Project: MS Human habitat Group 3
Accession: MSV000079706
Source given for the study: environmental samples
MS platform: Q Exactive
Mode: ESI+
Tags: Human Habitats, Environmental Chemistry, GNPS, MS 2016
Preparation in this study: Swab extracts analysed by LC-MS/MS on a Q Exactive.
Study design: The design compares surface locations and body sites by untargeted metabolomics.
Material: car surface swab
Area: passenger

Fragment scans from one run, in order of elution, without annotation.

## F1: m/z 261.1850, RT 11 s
# MZ | Relative intensity
261.1845 | 100
149.0234 | 62
116.0547 | 8
205.1255 | 7
109.1026 | 6
150.0283 | 6
207.7541 | 6
155.8682 | 5
87.0451 | 5
88.0226 | 4

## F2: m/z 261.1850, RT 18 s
# MZ | Relative intensity
261.1848 | 100
149.0233 | 60
205.1251 | 9
95.0867 | 6
116.0533 | 6
163.0766 | 5
182.1634 | 5
79.0548 | 5
109.0662 | 5
170.1055 | 4
145.1035 | 4
80.0929 | 4

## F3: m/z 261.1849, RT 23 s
# MZ | Relative intensity
261.1845 | 100
149.0233 | 49
116.0538 | 8
150.0281 | 6
195.1008 | 5
103.0054 | 4
124.8858 | 4

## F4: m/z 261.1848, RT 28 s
# MZ | Relative intensity
261.1844 | 100
149.0233 | 57
205.1235 | 12
127.8707 | 5
116.0537 | 5
135.0831 | 5
126.1693 | 4

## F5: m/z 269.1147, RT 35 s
# MZ | Relative intensity
251.1025 | 100
269.1161 | 57
121.0398 | 49
252.1049 | 15
173.0145 | 6
139.0502 | 6
209.0813 | 6
167.0726 | 5
191.0254 | 5
212.1311 | 5
95.0506 | 5
251.0772 | 5
122.0446 | 5
99.0455 | 4
251.0670 | 4
113.9653 | 4
136.0634 | 4
113.0612 | 4

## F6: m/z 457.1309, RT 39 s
# MZ | Relative intensity
457.1308 | 100
253.0658 | 10
140.0681 | 9
156.0786 | 4
120.0821 | 2
282.1833 | 2
317.0890 | 2
166.0873 | 2
228.1229 | 2
116.0716 | 1
110.0724 | 1
365.8659 | 1
249.8912 | 1
163.0600 | 1
369.6793 | 1

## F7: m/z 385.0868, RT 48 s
# MZ | Relative intensity
252.0729 | 100
140.0682 | 39
261.1351 | 28
253.0786 | 12
305.1603 | 9
184.0745 | 7
286.1546 | 7
333.1839 | 6
162.0789 | 6

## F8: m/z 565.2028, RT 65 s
# MZ | Relative intensity
188.0705 | 100
205.0970 | 33
146.0600 | 22
189.0740 | 14
206.1004 | 5
159.0918 | 4
144.0826 | 4
188.0473 | 3
132.0826 | 3
147.0651 | 3
118.0669 | 2

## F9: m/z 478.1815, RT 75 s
# MZ | Relative intensity
159.0764 | 100
176.1030 | 98
303.0855 | 34
151.0391 | 13
177.1066 | 12
113.0721 | 9
160.0816 | 8
115.0880 | 5
140.0698 | 3
304.0929 | 3
123.0453 | 3

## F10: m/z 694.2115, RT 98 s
# MZ | Relative intensity
139.0389 | 100
283.0599 | 29
287.0546 | 24
301.0701 | 20
439.1021 | 19
421.0915 | 15
299.0549 | 14
179.0338 | 11
591.1499 | 11
259.0600 | 10
140.0441 | 8
163.0388 | 8
245.0442 | 6
422.0944 | 6
284.0626 | 6
440.1060 | 5
271.0646 | 5
123.0442 | 5

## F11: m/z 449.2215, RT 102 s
# MZ | Relative intensity
389.1891 | 100
449.2212 | 54
346.1833 | 47
390.1921 | 21
331.1725 | 10
347.1867 | 10
89.0603 | 6
125.0000 | 6
372.1625 | 5
133.0862 | 3
155.0677 | 3
171.0630 | 3
169.0263 | 2
391.1966 | 2
86.0969 | 2
243.1201 | 2
127.0370 | 2

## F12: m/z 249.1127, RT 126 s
# MZ | Relative intensity
159.0804 | 100
187.0753 | 81
131.0856 | 55
189.0907 | 54
204.0783 | 40
161.0960 | 39
231.1011 | 34
129.0700 | 33
209.0784 | 30
204.1415 | 29
173.0962 | 25
191.1067 | 24
109.0664 | 23
171.0802 | 23
157.0645 | 23
99.0446 | 23
123.0805 | 22
145.1013 | 21

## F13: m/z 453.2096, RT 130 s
# MZ | Relative intensity
453.2099 | 100
394.2137 | 4
412.2527 | 3
89.0602 | 2
395.2145 | 2
435.2273 | 1
123.0457 | 1
87.0452 | 1
181.0518 | 1
167.0724 | 1
86.0612 | 1
393.2155 | 1
99.0454 | 1
184.0747 | 1
139.0402 | 1

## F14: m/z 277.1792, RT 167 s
# MZ | Relative intensity
93.0703 | 100
109.1015 | 97
259.1691 | 97
107.0859 | 83
125.0599 | 77
157.1010 | 76
105.0703 | 72
147.1167 | 70
119.0858 | 70
109.0650 | 68
95.0860 | 68
145.1011 | 67
83.0497 | 64
81.0705 | 62
135.0805 | 62
131.0856 | 57
133.1012 | 57
149.0960 | 57

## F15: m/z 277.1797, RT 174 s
# MZ | Relative intensity
114.0916 | 100
93.0703 | 88
107.0858 | 88
259.1692 | 86
133.1012 | 86
81.0704 | 85
261.1266 | 83
107.0494 | 83
145.1011 | 83
131.0856 | 83
157.1012 | 81
109.1015 | 81
237.0906 | 79
105.0702 | 77
95.0859 | 72
159.1167 | 69
191.1067 | 68
119.0857 | 67

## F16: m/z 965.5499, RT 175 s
# MZ | Relative intensity
965.5492 | 100
181.0515 | 1

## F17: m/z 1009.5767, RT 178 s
# MZ | Relative intensity
1009.5754 | 100
181.0522 | 1

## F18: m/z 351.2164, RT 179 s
# MZ | Relative intensity
351.2203 | 100
333.2096 | 6
293.1720 | 5
109.0650 | 5
99.0444 | 4
107.0857 | 4
149.0960 | 4
123.0806 | 4
93.0703 | 3
95.0859 | 3
95.0496 | 3
135.0805 | 3
81.0704 | 3
105.0701 | 3
119.0856 | 3
133.1028 | 3
145.1011 | 3
125.0962 | 3

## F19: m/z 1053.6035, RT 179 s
# MZ | Relative intensity
1053.6011 | 100

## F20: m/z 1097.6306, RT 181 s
# MZ | Relative intensity
1097.6274 | 100

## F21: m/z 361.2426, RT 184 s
# MZ | Relative intensity
167.0702 | 100
109.1015 | 97
107.0859 | 96
95.0860 | 93
81.0704 | 84
93.0704 | 79
147.1168 | 67
149.0961 | 67
119.0857 | 67
76.0399 | 63
133.1013 | 61
105.0703 | 55
123.0806 | 54
145.1011 | 52
83.0497 | 50
109.0651 | 47
251.2003 | 47
121.1013 | 45

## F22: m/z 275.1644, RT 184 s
# MZ | Relative intensity
257.1537 | 100
197.1325 | 94
105.0703 | 92
93.0704 | 92
135.0805 | 91
107.0859 | 88
119.0858 | 84
133.1013 | 83
109.1015 | 83
81.0705 | 83
145.1013 | 79
147.1169 | 77
157.1012 | 74
159.1169 | 72
131.0856 | 71
95.0860 | 69
109.0651 | 68
149.0961 | 65

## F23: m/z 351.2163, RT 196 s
# MZ | Relative intensity
351.2200 | 100
153.0910 | 22
99.0445 | 21
109.0651 | 13
211.1321 | 12
125.0962 | 10
123.0806 | 10
93.0704 | 10
95.0860 | 10
107.0858 | 10
193.1224 | 9
133.1011 | 9
149.0961 | 8
119.0856 | 8
135.0805 | 8
105.0702 | 7
145.1011 | 7
81.0705 | 7

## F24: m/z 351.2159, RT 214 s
# MZ | Relative intensity
351.2206 | 100
101.0601 | 44
149.0961 | 30
93.0703 | 30
99.0445 | 29
293.1742 | 29
107.0858 | 28
183.1039 | 25
135.0804 | 24
109.0651 | 24
95.0860 | 23
333.2065 | 23
109.1015 | 21
119.0857 | 21
123.0806 | 21
105.0702 | 21
145.1013 | 20
121.1013 | 20

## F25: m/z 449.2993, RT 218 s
# MZ | Relative intensity
449.2985 | 100
335.1823 | 3
393.2247 | 1
107.0859 | 1
125.0962 | 1
93.0704 | 1
95.0860 | 1
81.0705 | 1
89.0601 | 1
119.0856 | 1
149.0961 | 1
105.0701 | 1
133.1012 | 1
109.0651 | 1
109.1026 | 1

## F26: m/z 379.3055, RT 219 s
# MZ | Relative intensity
76.0399 | 100
95.0860 | 90
213.0910 | 88
81.0705 | 86
109.1015 | 79
93.0704 | 76
107.0858 | 71
133.1012 | 66
145.1012 | 63
121.1013 | 59
105.0702 | 57
99.0445 | 57
125.0963 | 56
119.0872 | 54
149.0960 | 53
109.0650 | 50
135.0805 | 48
147.1169 | 48

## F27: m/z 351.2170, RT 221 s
# MZ | Relative intensity
351.2210 | 100
101.0601 | 78
107.0858 | 45
99.0444 | 45
125.0962 | 41
149.0960 | 38
93.0704 | 38
333.2057 | 36
95.0859 | 34
121.1013 | 34
109.0651 | 32
109.1014 | 31
119.0857 | 31
123.0806 | 31
81.0705 | 30
145.1011 | 29
183.1040 | 27
147.1169 | 27

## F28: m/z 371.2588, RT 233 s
# MZ | Relative intensity
95.0860 | 100
107.0859 | 89
81.0705 | 89
109.1015 | 81
93.0704 | 76
95.0496 | 73
139.0754 | 66
145.0496 | 65
119.0858 | 61
109.0651 | 61
125.0962 | 60
133.1013 | 60
145.1012 | 59
105.0703 | 59
149.0961 | 59
83.0861 | 57
121.1014 | 55
111.0807 | 54

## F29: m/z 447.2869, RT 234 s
# MZ | Relative intensity
447.2930 | 100
107.0858 | 12
125.0962 | 11
119.0858 | 10
81.0704 | 9
93.0703 | 9
95.0860 | 9
99.0445 | 8
105.0702 | 8
150.0550 | 8
123.0806 | 8
133.1013 | 8
95.0496 | 8
109.0650 | 8
109.1015 | 7
135.0806 | 7
83.0497 | 7
121.1014 | 7

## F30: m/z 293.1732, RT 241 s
# MZ | Relative intensity
107.0859 | 100
93.0704 | 99
95.0860 | 98
81.0705 | 81
123.0806 | 79
99.0445 | 79
133.1013 | 77
151.1116 | 75
105.0703 | 75
109.1015 | 75
119.0857 | 74
147.1168 | 72
99.0809 | 71
121.1014 | 70
109.0664 | 70
95.0495 | 65
149.0981 | 65
91.0547 | 61

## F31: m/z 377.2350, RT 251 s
# MZ | Relative intensity
377.2332 | 100
93.0704 | 51
107.0858 | 51
125.0962 | 47
95.0860 | 44
81.0705 | 44
345.2090 | 41
121.1014 | 41
109.1014 | 38
119.0857 | 34
133.1028 | 31
99.0445 | 30
135.0806 | 30
123.0806 | 30
105.0703 | 29
147.1169 | 29
145.1012 | 26
149.0961 | 26

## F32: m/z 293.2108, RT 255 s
# MZ | Relative intensity
275.2004 | 100
95.0860 | 75
93.0704 | 64
151.1118 | 62
107.0859 | 62
81.0705 | 61
121.1013 | 57
277.2203 | 57
133.1013 | 54
149.0962 | 54
147.1169 | 51
119.0858 | 51
109.1015 | 48
99.0809 | 44
145.1012 | 41
211.0754 | 41
109.0651 | 39
125.0962 | 38

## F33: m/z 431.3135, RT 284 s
# MZ | Relative intensity
254.2477 | 100
298.2738 | 30
255.2509 | 20
299.2772 | 7
133.0648 | 5
268.2633 | 3
119.0856 | 2
107.0858 | 2

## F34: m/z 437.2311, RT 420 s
# MZ | Relative intensity
437.2310 | 100
89.0610 | 5
133.0869 | 1
152.9600 | 1
81.0711 | 1
361.7001 | 1
85.1023 | 1
109.1022 | 1
379.2261 | 1
86.9161 | 1

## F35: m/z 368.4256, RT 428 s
# MZ | Relative intensity
368.4250 | 100
85.0766 | 2
90.9777 | 1

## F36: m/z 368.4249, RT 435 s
# MZ | Relative intensity
368.4248 | 100
85.0774 | 2
90.9780 | 1

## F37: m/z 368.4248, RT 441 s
# MZ | Relative intensity
368.4249 | 100
85.0774 | 2
90.9781 | 1
327.2326 | 1

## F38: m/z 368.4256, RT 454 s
# MZ | Relative intensity
368.4249 | 100
85.0767 | 3
90.9777 | 1
327.2317 | 1
324.3290 | 1

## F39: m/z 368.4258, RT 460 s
# MZ | Relative intensity
368.4249 | 100
85.0767 | 3

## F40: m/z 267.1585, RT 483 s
# MZ | Relative intensity
244.8858 | 100
267.1563 | 82
216.8907 | 64
234.9008 | 36
220.9066 | 29
99.0453 | 21
209.1203 | 16
95.0866 | 13
245.8893 | 7
81.0711 | 7
125.0611 | 7
249.1505 | 7
149.0976 | 7
238.9184 | 7
123.0817 | 6
109.0664 | 6
232.1449 | 6
191.1090 | 5

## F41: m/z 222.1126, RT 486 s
# MZ | Relative intensity
155.9747 | 100
200.9721 | 95
177.9562 | 78
159.9690 | 71
141.9585 | 58
222.1158 | 57
113.9639 | 55
200.0197 | 44
156.9823 | 39
178.1251 | 25
119.0494 | 24
174.9935 | 23
131.9744 | 21
159.9483 | 17
137.9656 | 16
163.0408 | 14
93.0714 | 14
165.0569 | 12

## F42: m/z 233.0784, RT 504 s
# MZ | Relative intensity
233.0821 | 100
99.9884 | 28
113.9654 | 23
117.9991 | 22
193.9313 | 13
84.9610 | 12
131.9755 | 11
211.9448 | 10
211.9275 | 9
90.9781 | 9
222.9456 | 8
88.0229 | 8
224.9010 | 7
212.9229 | 7
166.9823 | 6
140.8559 | 6
163.0642 | 5
109.1018 | 5

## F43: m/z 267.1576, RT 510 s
# MZ | Relative intensity
244.8855 | 100
267.1565 | 96
216.8907 | 61
234.9016 | 38
99.0452 | 20
209.1191 | 11
249.1504 | 10
95.0869 | 10
191.1086 | 10
81.0711 | 8
101.0609 | 8
167.1085 | 8
243.8913 | 8
215.8951 | 8
189.1290 | 7
93.0713 | 7
226.8776 | 7
123.0818 | 7

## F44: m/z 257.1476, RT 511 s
# MZ | Relative intensity
140.0682 | 100
234.9556 | 13
215.9056 | 10
253.8835 | 9
141.0733 | 5
257.1503 | 4
84.9609 | 3
95.0862 | 3
81.0713 | 3
235.8755 | 3
197.8951 | 3
217.9618 | 3
200.9201 | 2
95.0506 | 2
105.0716 | 2
89.0610 | 2
200.2193 | 2
97.1024 | 2

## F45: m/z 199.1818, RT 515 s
# MZ | Relative intensity
128.9508 | 100
146.9613 | 68
194.9434 | 52
199.1807 | 44
158.9611 | 41
135.9453 | 37
100.0761 | 33
140.0467 | 32
125.0030 | 27
153.9562 | 22
155.9766 | 21
88.9688 | 19
177.9561 | 16
125.9611 | 16
176.9835 | 14
95.0504 | 14
107.9519 | 12
106.9933 | 11

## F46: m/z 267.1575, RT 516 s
# MZ | Relative intensity
267.1564 | 100
244.8857 | 90
216.8910 | 50
234.9051 | 35
209.1201 | 11
99.0452 | 11
234.8833 | 8
95.0866 | 8
245.8901 | 8
81.0710 | 8
123.0817 | 8
109.0662 | 7
121.1020 | 7
220.9103 | 7
249.1496 | 6
89.0609 | 6
243.8957 | 6
191.1082 | 6

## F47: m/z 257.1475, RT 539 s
# MZ | Relative intensity
140.0683 | 100
234.9561 | 15
257.1499 | 7
141.0725 | 6
217.9626 | 4
95.0871 | 3
194.9452 | 3
200.9214 | 2
81.0707 | 2
253.8830 | 2
101.1112 | 2
89.0612 | 2
197.8937 | 2
221.7433 | 2
